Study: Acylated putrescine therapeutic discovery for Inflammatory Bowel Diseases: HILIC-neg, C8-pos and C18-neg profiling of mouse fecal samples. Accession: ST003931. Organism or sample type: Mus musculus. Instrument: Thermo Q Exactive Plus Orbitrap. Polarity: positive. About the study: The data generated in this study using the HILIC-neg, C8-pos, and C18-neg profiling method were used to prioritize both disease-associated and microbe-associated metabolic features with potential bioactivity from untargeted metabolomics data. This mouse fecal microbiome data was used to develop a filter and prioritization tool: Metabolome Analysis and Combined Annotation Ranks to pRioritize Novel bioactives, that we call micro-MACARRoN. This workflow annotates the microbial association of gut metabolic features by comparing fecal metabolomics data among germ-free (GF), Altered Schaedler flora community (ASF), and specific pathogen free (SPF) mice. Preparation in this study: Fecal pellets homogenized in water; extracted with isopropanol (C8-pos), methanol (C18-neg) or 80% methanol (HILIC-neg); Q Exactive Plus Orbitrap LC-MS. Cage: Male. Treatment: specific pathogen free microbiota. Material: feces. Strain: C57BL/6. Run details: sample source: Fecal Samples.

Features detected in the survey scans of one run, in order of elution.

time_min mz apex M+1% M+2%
8.18 673.244 1.2e6 - -
8.18 556.422 9.9e5 - -
8.18 684.501 8.8e5 - -
8.18 672.993 7.8e5 31 -
8.18 695.759 3.8e5 - -
8.18 677.508 1.1e6 55 -
8.18 684.251 8.4e5 - -
8.18 1094.308 6.4e5 39 -
8.19 463.376 1.9e6 32 -
8.19 672.555 6.9e5 - -
8.19 483.398 6.5e5 - -
8.19 399.400 3.6e5 - -
8.20 718.538 6.4e5 39 -
8.20 655.526 1.7e6 39 -
8.20 706.538 1.2e6 42 -
8.20 614.958 1.6e6 - -
8.20 661.986 1.1e6 - -
8.20 615.461 4.8e5 - -
8.20 731.780 3.7e5 - -
8.21 813.933 1.5e6 15 -
8.21 736.218 1.3e6 - -
8.21 556.171 1.3e6 39 -
8.21 673.495 9.4e5 - -
8.21 814.267 8.8e5 - -
8.21 721.877 8.3e5 - -
8.21 673.746 4.9e5 - -
8.21 877.641 3.8e5 - -
8.21 702.506 1.9e6 49 -
8.21 484.436 1.7e6 35 -
8.21 536.166 1.1e6 46 29
8.21 604.202 8.3e5 - -
8.21 490.426 7.7e5 - -
8.21 453.349 6.0e5 35 -
8.21 736.552 5.5e5 - -
8.21 799.926 4.5e5 - -
8.21 725.517 3.5e5 - -
8.22 851.761 2.0e6 69 22
8.22 584.501 1.7e6 45 -
8.22 829.779 1.6e6 62 20
8.22 544.509 1.6e6 40 9
8.22 652.551 5.2e5 53 -
8.22 891.982 5.0e5 - -
8.22 814.601 4.7e5 - -
8.22 710.018 4.2e5 - -
8.22 603.450 1.7e6 96 -
8.22 1071.793 1.1e6 93 -
8.22 725.557 7.2e5 - -
8.23 721.543 1.9e6 - -
8.23 798.588 1.9e6 146 -
8.23 446.436 9.6e5 - -
8.23 861.962 7.1e5 172 -
8.23 876.637 6.5e5 - -
8.23 891.313 4.7e5 - -
8.23 752.728 4.5e5 - -
8.23 662.989 4.3e5 - -
8.23 603.701 2.1e6 - -
8.23 545.164 1.6e6 40 -
8.23 429.409 1.5e6 34 -
8.23 662.237 1.4e6 - -
8.23 651.482 1.3e6 - -
8.23 636.517 9.0e5 45 -
8.23 534.488 6.7e5 38 -
8.23 785.250 4.2e5 - -
8.24 592.443 1.8e6 22 -
8.24 544.913 1.3e6 19 -
8.24 614.536 8.7e5 40 -
8.24 780.553 5.3e5 - -
8.24 662.488 1.1e6 - -
8.24 593.196 7.9e5 - -
8.24 877.306 6.5e5 - -
8.24 530.478 3.9e5 43 -
8.24 726.557 3.8e5 - -
8.24 709.516 3.8e5 - -
8.24 732.032 3.7e5 - -
8.24 726.505 3.6e5 40 -
8.24 616.491 3.5e5 52 -
8.24 876.972 8.4e5 19 -
8.25 651.231 2.0e6 9 -
8.25 592.945 1.5e6 - -
8.25 545.415 1.1e6 - -
8.26 592.694 2.1e6 - -
8.26 862.630 8.2e5 - -
8.26 848.290 6.2e5 - -
8.26 862.965 5.2e5 - -
8.26 547.399 2.1e6 35 -
8.26 650.980 1.5e6 28 -
8.26 770.241 1.2e6 - -
8.26 635.465 1.0e6 - -
8.26 744.554 9.2e5 43 -
8.26 662.739 8.1e5 - -
8.26 651.732 7.2e5 - -
8.26 677.533 5.7e5 - -
8.26 266.173 5.4e5 - -
8.26 475.307 4.7e5 30 -
8.27 847.286 9.9e5 127 -
8.27 709.767 5.6e5 68 -
8.28 581.688 1.9e6 - -
8.28 784.916 1.0e6 - -
8.28 604.528 9.9e5 49 -
8.28 407.320 5.4e5 25 -
8.28 752.618 4.2e5 63 -
8.28 699.262 3.8e5 - -
8.28 569.381 3.6e5 - -
8.28 640.224 2.0e6 46 -
8.28 1099.622 4.6e5 - -
8.28 724.569 4.4e5 - -
8.28 702.587 3.5e5 - -
8.29 639.973 1.5e6 109 -
8.29 581.938 1.4e6 - -
8.29 934.646 1.1e6 56 18
8.29 526.520 3.9e5 49 -
8.29 677.501 3.9e5 - -
8.29 939.601 1.1e6 59 18
8.29 698.761 6.6e5 - -
8.29 446.457 5.7e5 30 -
8.29 628.967 1.6e6 39 -
8.29 810.549 8.2e5 47 -
8.29 582.189 8.2e5 - -
8.29 698.510 6.2e5 29 -
8.29 688.255 4.5e5 - -
8.30 770.575 5.4e5 - -
8.30 640.976 4.6e5 - -
8.30 429.430 3.8e5 - -
8.30 629.218 2.1e6 47 -
8.30 570.430 1.3e6 24 -
8.30 536.504 8.7e5 - -
8.31 755.566 1.3e6 - -
8.31 451.412 9.3e5 30 -
8.31 699.012 5.7e5 - -
8.31 306.277 4.9e5 - -
8.31 618.964 3.8e5 - -
8.31 551.424 1.2e6 - -
8.31 832.611 1.1e6 155 -
8.31 550.417 9.5e5 - -
8.31 512.446 8.9e5 42 -
8.31 676.497 8.8e5 - -
8.31 549.409 5.4e5 - -
8.32 687.504 7.9e5 103 -
8.32 677.249 5.9e5 - -
8.32 910.994 5.1e5 - -
8.32 896.654 5.2e5 - -
8.32 819.273 3.9e5 - -
8.33 578.512 2.1e6 38 -
8.33 570.681 1.8e6 - -
8.33 629.469 1.6e6 - -
8.33 740.522 1.0e6 47 18
8.33 570.932 1.2e6 - -
8.33 818.939 8.0e5 - -
8.33 687.754 9.0e5 - -
8.33 755.900 5.2e5 - -
8.33 911.329 4.6e5 - -
8.33 872.540 3.6e5 49 -
8.34 617.960 1.6e6 104 -
8.34 676.748 1.1e6 - -
8.34 676.999 9.5e5 - -
8.34 618.713 9.5e5 - -
8.34 237.075 7.9e5 - -
8.34 741.225 7.5e5 - -
8.34 695.506 6.7e5 47 -
8.34 633.506 5.4e5 50 -
8.34 735.285 3.9e5 - -
8.34 593.513 3.6e5 41 -
8.34 665.533 1.7e6 43 10
8.34 665.741 1.4e6 - -
8.34 881.644 7.2e5 - -
8.35 817.936 1.3e6 142 -
8.35 665.992 1.1e6 - -
8.35 786.574 4.2e5 - -
8.35 895.985 4.0e5 130 -
8.35 740.890 2.0e6 - -
8.35 571.183 6.4e5 - -
8.35 576.498 5.6e5 38 -
8.35 559.471 4.2e5 - -
8.35 660.577 3.8e5 - -
8.36 559.424 1.6e6 22 -
8.36 666.243 7.4e5 - -
8.36 803.260 1.6e6 136 -
8.37 606.954 1.6e6 104 -
8.37 586.518 8.1e5 50 -
8.37 560.176 7.9e5 - -
8.37 556.473 7.4e5 43 -
8.37 724.278 3.7e5 - -
8.37 559.926 1.7e6 - -
8.37 803.929 1.7e6 - -
8.37 648.578 9.2e5 50 -
8.37 666.494 4.2e5 - -
8.37 564.536 9.8e5 39 -
8.38 804.263 8.7e5 - -
8.38 655.236 8.1e5 - -
8.38 576.475 4.7e5 34 -
8.38 724.027 3.6e5 104 -
8.38 596.198 2.0e6 - -
8.38 700.489 7.1e5 41 -
8.38 866.634 6.4e5 147 -
8.38 881.979 6.2e5 - -
8.38 881.310 5.9e5 62 -
8.38 607.957 4.3e5 - -
8.38 655.487 4.0e5 - -
8.39 563.465 3.8e5 34 -
8.40 596.950 3.6e5 - -
